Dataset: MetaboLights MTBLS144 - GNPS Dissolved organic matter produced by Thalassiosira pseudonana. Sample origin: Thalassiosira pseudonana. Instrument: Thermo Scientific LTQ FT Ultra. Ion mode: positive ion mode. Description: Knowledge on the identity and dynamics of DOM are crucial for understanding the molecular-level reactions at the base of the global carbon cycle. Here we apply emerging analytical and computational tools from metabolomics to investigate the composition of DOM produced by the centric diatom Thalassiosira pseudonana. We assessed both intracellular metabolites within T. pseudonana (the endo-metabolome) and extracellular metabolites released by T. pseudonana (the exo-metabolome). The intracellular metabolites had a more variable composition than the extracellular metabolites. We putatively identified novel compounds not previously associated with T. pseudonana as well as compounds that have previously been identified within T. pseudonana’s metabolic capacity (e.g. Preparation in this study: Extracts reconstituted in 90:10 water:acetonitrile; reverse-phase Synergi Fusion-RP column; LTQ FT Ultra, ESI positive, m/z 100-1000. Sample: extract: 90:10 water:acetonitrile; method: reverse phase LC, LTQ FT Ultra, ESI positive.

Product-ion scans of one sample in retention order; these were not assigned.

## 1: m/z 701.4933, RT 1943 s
683.4390 100
665.4483 90
657.4798 63
666.4920 27
639.4335 25
658.5656 24
518.2371 19
684.4024 19
656.4957 17
457.3506 16
574.3856 15
631.7266 15
617.2774 14
673.5469 12
474.4742 11
557.3297 10
655.4443 10
641.3732 10
681.6050 10
573.3360 10
592.6042 9
419.0047 8
615.6371 8
640.3926 8
632.9994 7
591.4689 7
563.6336 7
445.0542 7

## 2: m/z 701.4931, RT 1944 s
683.3726 100
657.5392 70
665.4474 69
666.4706 35
591.3178 29
592.4941 26
639.5099 24
659.1141 18
457.2203 16
658.3218 13
684.5723 12
419.2965 11
600.2457 11
475.4353 11
518.3142 10
575.3362 10
558.4587 10
503.3269 9
584.5319 9
560.4268 9
501.2283 9
365.4028 8
531.1814 8
656.6172 8
541.6937 8
633.5149 7
348.2278 7
449.3875 7

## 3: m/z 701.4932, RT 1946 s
701.4866 100
683.3862 45
666.4529 25
665.5220 24
591.4565 20
657.4889 16
574.4544 14
457.4088 13
658.4154 10
656.4865 9
639.4221 8
655.2194 7
632.3571 6
474.2095 6
684.6218 6
631.5167 6
519.4688 6
458.2420 5
445.4318 5
590.8303 5
475.4707 5
684.1155 5
573.4450 4
497.2384 4
518.4537 4
549.0883 4
659.4177 4
575.4282 3

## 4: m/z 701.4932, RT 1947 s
683.4104 100
657.4547 75
665.4036 59
591.4708 32
666.5078 24
684.5070 20
474.5298 19
575.4031 14
639.5649 14
632.5484 14
457.2285 13
574.6685 13
493.3719 13
655.0809 13
659.5723 12
658.2062 11
564.4397 10
633.2745 10
501.3828 10
519.6286 9
263.2152 9
602.4626 9
648.6865 9
573.5477 9
667.4417 9
518.4317 8
638.5350 8
654.1284 8

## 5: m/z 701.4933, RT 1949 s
683.4756 100
665.4437 55
657.4083 47
658.6003 33
591.4066 29
457.4094 26
684.5267 25
639.4752 23
592.4338 18
458.3287 12
474.2287 11
654.8951 11
666.1440 11
655.5247 10
666.6495 10
518.1645 9
475.4954 9
476.3183 9
584.4313 8
640.3990 8
632.5079 8
574.4448 8
356.2945 7
589.0103 7
439.3234 7
362.6829 6
575.4355 6
456.4428 6

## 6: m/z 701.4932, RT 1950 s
701.4930 100
683.4936 54
657.5059 37
666.4103 19
475.4399 16
665.4186 16
658.5268 13
591.7288 9
573.4818 8
639.5943 7
457.3572 5
684.5823 5
574.5693 5
589.2574 5
556.9098 5
474.2035 5
546.3948 5
631.7758 4
559.7086 4
588.2170 4
656.4119 4
518.4904 4
655.5903 4
458.4948 3
632.6724 3
558.4926 3
585.5317 3
439.2673 3

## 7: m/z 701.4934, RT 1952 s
683.3872 100
657.4744 33
665.4911 33
591.3566 20
666.4632 17
564.7943 14
573.4227 12
658.6088 11
493.3071 10
431.0235 10
684.5376 10
476.3412 8
656.7061 8
632.5687 8
641.5930 8
655.2902 8
475.2725 7
640.4446 7
558.3348 7
457.4014 6
517.4573 6
574.5838 6
600.6315 6
545.3931 6
474.4200 6
592.2573 5
616.8589 5
656.1957 5

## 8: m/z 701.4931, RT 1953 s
701.4936 100
683.4242 58
657.5308 41
665.3845 29
684.4855 20
658.4468 15
666.5153 12
457.1222 10
591.4335 9
574.5664 9
419.3748 7
592.3132 6
639.5819 6
655.5911 6
641.5958 5
474.3685 5
647.5452 5
656.3285 4
640.4651 4
560.4371 4
699.4129 4
632.6370 4
617.1347 4
532.9114 4
546.5303 4
532.2455 4
476.4553 4
518.4964 4

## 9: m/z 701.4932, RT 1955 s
683.3877 100
665.3814 47
657.3786 38
591.3738 31
639.5768 24
658.6603 20
666.5037 19
633.5206 18
641.5627 17
684.5122 16
656.5215 13
457.2962 11
632.8900 10
493.4354 10
617.2130 9
474.5526 9
557.4310 8
681.5802 8
540.1253 8
559.3480 8
292.2538 7
461.5001 7
640.5002 7
573.7646 7
542.4538 7
516.5226 6
448.4237 5
603.4691 5

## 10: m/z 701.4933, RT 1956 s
701.4876 100
683.4174 41
657.4738 33
665.5025 22
591.4689 20
666.4521 13
684.4144 10
457.3542 8
656.5750 8
682.6512 7
474.3802 7
658.5632 7
475.2452 6
659.5292 6
640.4963 6
518.4351 6
642.3376 6
639.4091 6
573.5067 5
632.7642 5
617.5207 5
429.0933 5
655.3581 5
501.2878 5
574.3690 4
541.5066 4
458.4727 4
592.3273 4

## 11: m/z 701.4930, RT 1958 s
683.4880 100
665.5702 50
657.5600 45
658.4656 24
591.4633 22
684.4297 22
574.5010 21
666.5362 17
655.6137 15
617.3223 15
457.3529 15
681.4963 14
564.7201 13
639.4429 11
592.5443 11
541.4291 10
656.5831 10
632.5062 9
431.2428 9
501.4991 8
558.4373 8
532.5471 8
475.1832 8
602.3724 6
519.3660 6
439.4026 6
474.4284 6
572.3929 6

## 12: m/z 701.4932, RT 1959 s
683.5411 100
665.3822 46
657.5432 43
457.3041 31
666.3521 30
684.5267 25
591.4858 23
658.6422 16
656.5827 15
475.1601 14
592.5264 14
563.6891 12
654.5831 11
434.3442 10
532.3091 10
655.4191 10
502.4788 9
602.4327 9
572.5580 9
544.4318 9
601.6396 9
492.1365 9
564.9801 8
617.4493 8
570.4883 8
639.6045 8
659.4618 7
640.5571 7

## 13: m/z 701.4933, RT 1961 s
683.3443 100
657.5547 46
665.3268 36
658.4244 25
457.3324 24
574.4678 21
639.3999 16
666.5599 15
667.5286 13
458.3317 13
632.5177 12
348.2396 11
591.5132 11
475.1838 11
518.5052 11
592.6089 10
681.4990 10
474.3717 10
558.3880 10
655.4011 9
684.4127 8
659.6616 7
656.4993 7
633.5910 7
501.2834 7
685.2950 7
575.3083 6
493.5180 6

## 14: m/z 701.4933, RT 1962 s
683.4011 100
657.4462 58
665.4983 42
591.4128 27
457.3853 24
658.6503 23
666.6411 22
574.4613 18
592.3660 17
655.2797 16
575.2820 13
684.4039 12
659.5466 10
573.5330 10
348.3124 9
458.2114 9
633.2780 9
639.3176 8
564.6573 8
474.5407 8
431.4680 8
656.5911 8
501.1536 7
617.5213 7
603.4013 7
531.9537 7
646.5401 7
640.2935 6

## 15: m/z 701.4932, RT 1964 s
683.4100 100
665.3893 44
657.5549 36
457.2493 26
666.3450 24
591.5111 19
684.4526 17
667.2202 11
632.9522 11
658.3691 11
474.3813 10
655.8278 10
574.4394 9
640.7142 9
559.4948 8
659.4961 8
592.5811 8
419.3697 8
348.3317 8
656.4348 8
602.3830 7
501.1895 7
431.2934 7
546.4855 7
558.4372 7
600.3846 7
564.5234 6
475.4702 6

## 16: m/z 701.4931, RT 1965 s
701.4850 100
683.5760 48
665.5360 23
657.4670 18
591.5106 13
457.2547 12
658.4984 10
532.4772 8
485.2971 7
666.4449 7
474.3692 7
655.6340 7
592.3416 7
558.4684 6
640.4923 6
574.9583 5
564.9391 5
574.2619 5
639.3177 5
617.5265 5
684.6617 4
419.2895 4
563.7371 4
391.3510 4
682.9581 4
431.3480 4
516.3463 3
475.3498 3

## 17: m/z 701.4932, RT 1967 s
683.4495 100
657.3900 79
665.5189 62
666.4589 42
658.4412 39
457.3121 28
591.3276 27
475.4921 24
659.5436 22
684.4289 22
592.5719 22
575.5021 20
639.4926 20
648.5663 19
656.6056 18
640.4102 16
576.5937 16
573.4497 16
632.7684 16
617.5546 15
655.3806 14
572.3365 14
654.5798 13
665.0164 13
518.5322 13
574.4464 12
601.6992 10
681.4479 10

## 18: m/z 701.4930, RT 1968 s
683.5110 100
657.4072 50
665.5397 48
457.2759 41
574.3451 26
666.5650 24
684.4321 22
591.4814 22
658.6499 21
585.4246 20
518.4501 19
639.7446 18
654.9737 15
474.5043 15
602.4207 14
541.3400 14
632.8835 13
656.4321 12
334.3803 12
458.5320 10
420.1619 10
681.7145 10
575.4933 9
659.6415 8
292.1740 8
503.3313 8
391.3265 8
540.3713 8

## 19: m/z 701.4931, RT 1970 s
701.4839 100
683.4386 51
665.3411 37
657.4766 20
658.3748 17
666.4704 14
655.4760 10
639.6478 10
457.3877 9
592.4194 7
684.4307 7
376.2409 6
546.4905 6
640.7258 6
560.4004 6
474.3462 6
591.5003 5
419.4367 5
365.4506 5
475.3296 5
575.5002 5
574.3144 5
573.5974 5
431.4413 4
493.4722 4
532.3961 4
654.6812 4
667.5452 4

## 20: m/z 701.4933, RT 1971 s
683.4829 100
665.4888 70
657.4130 42
591.3993 32
457.3641 28
658.3024 20
684.3564 19
564.8336 18
666.4755 15
633.8855 14
656.2200 14
640.3705 14
574.4718 14
458.4872 13
639.3071 13
592.2844 13
532.4095 12
617.2510 11
433.3772 10
431.1182 10
641.5568 9
540.2538 9
419.3449 9
541.4880 8
334.1570 8
573.4073 8
659.7160 8
600.3640 7

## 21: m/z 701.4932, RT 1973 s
683.4498 100
657.4114 82
665.6057 56
658.4495 31
574.4962 30
639.5869 30
684.5284 29
591.5291 24
475.2708 20
592.4724 17
656.4613 16
540.4064 15
659.5803 14
655.5635 14
602.4949 12
640.4499 12
666.4885 10
476.3660 10
681.4330 9
332.3531 9
617.5016 8
493.3414 8
457.4719 8
532.5248 8
414.4637 8
573.4905 8
292.3037 7
632.6302 7

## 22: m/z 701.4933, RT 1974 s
683.4671 100
665.5627 63
657.4906 52
591.5510 47
658.3958 30
666.4417 26
632.5397 20
532.4222 15
574.5146 15
684.5116 14
639.6161 14
654.7491 13
457.5229 12
431.3762 11
602.3118 11
631.4938 10
640.4564 9
655.3286 9
667.4296 8
617.6375 8
644.4691 7
558.3006 7
664.9668 6
433.1697 6
564.8637 6
681.5193 6
375.3654 6
391.2975 6

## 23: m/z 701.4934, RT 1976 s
683.4816 100
665.5360 63
657.4932 41
591.2794 23
666.4955 23
457.2487 22
573.4915 20
658.5320 19
639.4600 16
640.6743 13
655.2199 11
574.5549 11
587.4196 10
684.3898 9
575.4976 9
633.6027 9
558.4539 9
506.8811 8
501.3253 8
564.7270 7
617.5624 7
565.9298 7
557.2214 7
445.3337 7
563.7104 7
656.4981 7
572.4882 6
638.5078 6

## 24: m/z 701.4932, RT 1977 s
683.5923 100
665.5136 74
657.4987 58
591.4805 35
457.4304 30
683.0572 30
666.3866 30
541.5319 16
684.4966 16
474.3076 16
573.6596 16
639.3718 14
656.5398 14
640.5010 13
659.5577 12
658.7771 11
544.2527 10
431.3491 9
564.7056 9
540.4217 9
559.3076 9
574.5469 8
632.9926 8
587.2183 7
633.8066 7
518.4689 7
677.9214 7
493.3218 7

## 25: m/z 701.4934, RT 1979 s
683.5341 100
665.4225 78
657.5629 61
666.5576 54
591.4476 34
684.5967 30
658.6646 29
592.5884 22
518.3806 21
474.5164 18
632.9305 17
640.3845 15
654.6133 13
475.2578 13
546.4110 12
558.5332 12
681.4801 11
585.3615 10
433.4126 10
574.6567 10
638.3077 10
639.6548 9
556.0328 9
587.4018 8
457.3477 8
476.2585 8
489.4524 8
617.7477 8

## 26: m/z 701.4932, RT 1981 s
683.4949 100
665.5109 96
657.4052 54
591.4064 46
666.5024 43
639.6184 23
573.4289 14
592.4504 14
632.5864 13
457.2063 13
600.4823 11
475.4171 11
401.2575 11
684.6533 11
658.3210 11
501.3296 10
558.5306 10
655.3234 9
540.1402 9
617.4785 8
574.4541 8
544.2468 8
546.6227 7
584.6196 7
474.4294 7
532.4341 7
659.3002 7
557.6057 7

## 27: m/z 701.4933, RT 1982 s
683.4589 100
665.4634 56
657.5739 39
591.3605 30
684.5224 28
666.5424 26
655.3167 23
659.6225 22
658.5574 17
639.5579 14
592.4766 14
640.3604 12
420.3614 12
573.6521 11
681.3569 10
574.3467 10
515.2311 9
544.3054 9
564.8088 9
431.2422 9
504.2899 9
548.8030 8
601.5537 8
575.1509 8
489.3928 8
476.4003 8
632.5193 7
532.3301 7

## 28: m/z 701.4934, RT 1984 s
701.4934 100
683.4506 47
665.5676 19
684.3940 15
666.5726 14
632.7150 9
657.2966 8
656.5106 7
655.3832 7
658.6541 7
574.6555 6
591.3668 6
657.8122 6
457.3035 6
475.2961 5
639.3973 5
474.3741 5
431.3600 4
560.3749 3
634.0405 3
419.4603 3
518.3434 3
618.4567 3
476.2930 3
630.0974 2
592.3700 2
504.4477 2
519.5868 2

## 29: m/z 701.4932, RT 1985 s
683.4325 100
665.5472 46
657.5231 35
591.4371 25
684.6494 21
666.4002 20
457.2677 17
658.5385 16
639.3329 14
475.3669 14
656.5758 11
574.2545 11
640.7724 10
666.9083 10
592.5848 8
474.4804 8
659.6088 8
431.5239 7
542.5383 7
558.0483 7
556.3820 6
617.3396 6
532.4827 6
681.4836 6
655.6287 6
631.6636 6
574.7856 5
589.7330 5

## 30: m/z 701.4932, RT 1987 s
683.5067 100
665.3718 56
666.4918 42
684.4436 32
657.4911 32
591.3602 21
658.5915 21
592.4724 13
574.6945 12
474.4526 12
431.4941 11
515.8375 10
656.5293 10
476.3581 10
540.4924 9
599.5696 9
401.2527 9
497.3515 9
365.6602 9
647.7337 8
633.7386 8
547.3403 8
457.3062 7
631.4335 7
602.6370 7
654.7764 7
421.4336 7
617.5798 7
